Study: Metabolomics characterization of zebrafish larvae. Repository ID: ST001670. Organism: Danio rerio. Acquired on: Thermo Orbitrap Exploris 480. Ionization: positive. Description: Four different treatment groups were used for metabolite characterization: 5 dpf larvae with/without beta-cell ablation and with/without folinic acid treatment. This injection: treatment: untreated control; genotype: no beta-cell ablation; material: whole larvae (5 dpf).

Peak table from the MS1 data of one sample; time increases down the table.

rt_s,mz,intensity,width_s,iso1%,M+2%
358,224.041,1.4e5,8,-,-
358,494.351,8.9e4,12,53,-
358,238.057,4.5e5,12,12,-
359,766.574,5.8e5,37,-,-
359,748.528,5.6e5,40,-,-
359,717.592,4.7e5,13,46,-
359,806.471,4.1e5,41,43,-
359,165.087,2.6e5,20,-,-
359,767.534,1.3e5,25,-,-
359,690.545,1.3e5,21,-,-
359,708.545,1.1e5,25,-,-
360,770.569,1.6e5,33,-,-
362,722.512,3.8e5,30,-,-
362,806.648,2.8e5,37,49,-
362,721.587,1.2e5,10,48,-
363,792.589,6.3e5,36,-,-
363,245.095,1.2e5,13,-,-
363,786.593,8.1e4,20,-,-
363,508.366,7.9e4,31,-,-
363,744.554,6.8e5,29,-,-
363,790.537,4.5e5,37,46,-
363,749.531,2.9e5,31,-,-
363,89.843,2.4e5,12,-,-
363,720.554,1.3e5,20,-,-
363,84.948,1.2e5,7,-,-
363,761.585,1.2e5,33,-,-
363,701.576,9.2e4,18,-,-
363,749.618,8.6e4,9,51,-
363,719.601,7.9e4,14,-,-
364,810.585,3.6e5,41,-,-
364,829.555,3.1e5,20,-,-
364,92.510,2.0e5,9,-,-
364,723.515,2.0e5,25,-,-
364,346.332,1.5e5,33,-,-
364,787.670,1.2e5,15,-,-
364,92.622,9.2e4,22,-,-
364,844.527,8.1e4,26,63,-
364,751.542,7.9e4,37,-,-
365,864.623,6.4e5,21,57,36
365,767.578,2.8e5,29,23,-
